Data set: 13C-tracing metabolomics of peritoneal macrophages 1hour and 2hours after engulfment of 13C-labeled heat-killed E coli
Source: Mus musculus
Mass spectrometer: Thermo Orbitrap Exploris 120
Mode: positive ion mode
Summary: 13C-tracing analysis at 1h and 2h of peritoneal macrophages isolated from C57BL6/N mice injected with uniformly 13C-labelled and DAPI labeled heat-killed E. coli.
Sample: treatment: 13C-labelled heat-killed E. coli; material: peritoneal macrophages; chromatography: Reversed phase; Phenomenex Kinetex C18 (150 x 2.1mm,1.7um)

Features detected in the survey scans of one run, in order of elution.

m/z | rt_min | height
218.150 | 0.56 | 1.2e6
262.151 | 0.56 | 7.8e5
129.576 | 0.56 | 7.2e5
232.140 | 0.56 | 6.8e5
248.160 | 0.56 | 6.2e5
124.584 | 0.56 | 5.6e5
258.145 | 0.56 | 4.7e5
206.119 | 0.56 | 4.0e5
275.171 | 0.56 | 3.3e5
138.581 | 0.56 | 2.7e5
261.156 | 0.56 | 2.5e5
129.582 | 0.56 | 1.8e5
129.102 | 0.56 | 1.4e5
122.574 | 0.56 | 1.3e5
286.151 | 0.56 | 1.2e5
244.129 | 0.56 | 1.2e5
166.600 | 0.56 | 1.1e5
68.075 | 0.56 | 9.8e4
101.563 | 0.56 | 8.4e4
151.950 | 0.56 | 7.1e4
255.109 | 0.56 | 6.8e4
120.061 | 0.56 | 6.8e4
173.092 | 0.56 | 6.1e4
131.129 | 0.57 | 9.8e5
122.587 | 0.57 | 8.6e5
138.114 | 0.57 | 8.0e5
116.071 | 0.57 | 7.7e5
276.155 | 0.57 | 6.2e5
213.098 | 0.57 | 5.7e5
246.156 | 0.57 | 5.5e5
131.579 | 0.57 | 4.8e5
257.124 | 0.57 | 4.1e5
276.167 | 0.57 | 4.1e5
188.176 | 0.57 | 3.6e5
143.579 | 0.57 | 3.2e5
115.087 | 0.57 | 3.2e5
123.582 | 0.57 | 3.0e5
325.161 | 0.57 | 2.9e5
163.084 | 0.57 | 2.9e5
135.143 | 0.57 | 2.5e5
289.162 | 0.57 | 2.4e5
122.058 | 0.57 | 2.2e5
134.139 | 0.57 | 2.1e5
284.135 | 0.57 | 2.1e5
121.088 | 0.57 | 2.0e5
152.130 | 0.57 | 1.9e5
138.587 | 0.57 | 1.9e5
262.140 | 0.57 | 1.8e5
244.165 | 0.57 | 1.7e5
267.630 | 0.57 | 1.7e5
270.120 | 0.57 | 1.7e5
163.108 | 0.57 | 1.6e5
170.092 | 0.57 | 1.6e5
161.128 | 0.57 | 1.6e5
298.097 | 0.57 | 1.6e5
253.225 | 0.57 | 1.4e5
303.178 | 0.57 | 1.3e5
272.135 | 0.57 | 1.3e5
116.574 | 0.57 | 1.3e5
131.574 | 0.57 | 1.0e5
115.566 | 0.57 | 1.0e5
230.125 | 0.57 | 7.6e4
192.976 | 0.57 | 6.5e4
245.186 | 0.57 | 5.7e4
162.097 | 0.57 | 5.2e5
226.116 | 0.57 | 1.8e5
304.162 | 0.57 | 1.6e5
241.129 | 0.57 | 1.2e5
110.071 | 0.57 | 1.1e5
290.146 | 0.57 | 8.8e4
129.066 | 0.57 | 8.2e4
285.119 | 0.57 | 7.1e4
298.137 | 0.57 | 6.5e4
169.095 | 0.57 | 9.2e5
177.061 | 0.57 | 8.7e5
327.052 | 0.57 | 7.0e5
288.922 | 0.57 | 5.5e5
259.064 | 0.57 | 4.6e5
220.935 | 0.57 | 4.3e5
272.944 | 0.57 | 3.4e5
155.079 | 0.57 | 3.2e5
181.139 | 0.57 | 3.0e5
424.897 | 0.57 | 2.4e5
197.097 | 0.57 | 2.4e5
182.078 | 0.57 | 2.3e5
245.048 | 0.57 | 2.3e5
356.910 | 0.57 | 2.2e5
340.932 | 0.57 | 1.9e5
204.957 | 0.57 | 1.5e5
236.907 | 0.57 | 1.5e5
253.910 | 0.57 | 1.4e5
333.072 | 0.57 | 1.2e5
318.053 | 0.57 | 1.2e5
240.132 | 0.57 | 1.1e5
248.098 | 0.57 | 9.9e4
160.096 | 0.57 | 9.7e4
184.079 | 0.57 | 9.1e4
225.915 | 0.57 | 8.4e4
537.035 | 0.57 | 7.8e4
270.142 | 0.57 | 7.6e4
401.059 | 0.57 | 7.5e4
176.116 | 0.57 | 7.0e4
279.106 | 0.57 | 5.7e4
189.160 | 0.58 | 1.1e6
197.101 | 0.58 | 5.4e5
178.059 | 0.58 | 4.1e5
200.041 | 0.58 | 4.0e5
313.036 | 0.58 | 3.8e5
463.027 | 0.58 | 3.7e5
304.894 | 0.58 | 3.6e5
531.014 | 0.58 | 3.5e5
395.039 | 0.58 | 3.4e5
449.011 | 0.58 | 2.2e5
599.002 | 0.58 | 2.2e5
440.869 | 0.58 | 2.1e5
666.989 | 0.58 | 2.0e5
516.998 | 0.58 | 2.0e5
381.023 | 0.58 | 1.9e5
372.882 | 0.58 | 1.9e5
492.884 | 0.58 | 1.7e5
508.857 | 0.58 | 1.6e5
408.919 | 0.58 | 1.6e5
734.977 | 0.58 | 1.5e5
423.045 | 0.58 | 1.4e5
584.986 | 0.58 | 1.4e5
628.859 | 0.58 | 1.4e5
560.871 | 0.58 | 1.4e5
576.844 | 0.58 | 1.3e5
476.907 | 0.58 | 1.3e5
207.051 | 0.58 | 1.3e5
802.964 | 0.58 | 1.2e5
652.973 | 0.58 | 1.1e5
544.894 | 0.58 | 1.1e5
343.026 | 0.58 | 1.1e5
268.028 | 0.58 | 1.0e5
206.061 | 0.58 | 1.0e5
265.084 | 0.58 | 9.1e4
306.895 | 0.58 | 8.6e4
696.846 | 0.58 | 8.2e4
404.003 | 0.58 | 8.1e4
179.090 | 0.58 | 8.0e4
612.882 | 0.58 | 7.7e4
680.870 | 0.58 | 7.6e4
198.190 | 0.58 | 7.4e4
469.047 | 0.58 | 6.9e4
479.001 | 0.58 | 6.7e4
349.892 | 0.58 | 6.4e4
185.115 | 0.58 | 5.4e4
174.938 | 0.58 | 1.2e6
906.826 | 0.58 | 1.1e6
854.813 | 0.58 | 1.0e6
744.845 | 0.58 | 1.0e6
710.851 | 0.58 | 8.5e5
676.857 | 0.58 | 8.0e5
258.899 | 0.58 | 7.9e5
668.870 | 0.58 | 7.8e5
778.838 | 0.58 | 7.3e5
812.832 | 0.58 | 6.9e5
219.083 | 0.58 | 6.6e5
736.858 | 0.58 | 6.4e5
922.800 | 0.58 | 6.2e5
846.825 | 0.58 | 6.0e5
106.951 | 0.58 | 5.9e5
642.863 | 0.58 | 5.5e5
684.844 | 0.58 | 5.4e5
752.831 | 0.58 | 5.4e5
462.862 | 0.58 | 5.3e5
804.845 | 0.58 | 5.2e5
394.874 | 0.58 | 5.1e5
820.819 | 0.58 | 4.8e5
600.883 | 0.58 | 4.7e5
530.849 | 0.58 | 3.9e5
608.869 | 0.58 | 3.5e5
734.812 | 0.58 | 3.4e5
598.837 | 0.58 | 3.1e5
888.806 | 0.58 | 3.0e5
914.813 | 0.58 | 3.0e5
326.887 | 0.58 | 2.9e5
802.799 | 0.58 | 2.8e5
974.814 | 0.58 | 2.8e5
726.825 | 0.58 | 2.7e5
760.819 | 0.58 | 2.6e5
265.112 | 0.58 | 2.6e5
355.058 | 0.58 | 2.6e5
70.542 | 0.58 | 2.3e5
870.787 | 0.58 | 2.1e5
677.359 | 0.58 | 2.0e5
692.832 | 0.58 | 1.9e5
78.096 | 0.58 | 1.9e5
813.334 | 0.58 | 1.7e5
491.033 | 0.58 | 1.6e5
287.070 | 0.58 | 1.5e5
559.020 | 0.58 | 1.5e5
336.015 | 0.58 | 1.4e5
787.327 | 0.58 | 1.4e5
627.008 | 0.58 | 1.2e5
712.820 | 0.58 | 1.2e5
694.995 | 0.58 | 1.1e5
644.832 | 0.58 | 1.1e5
312.911 | 0.58 | 1.0e5
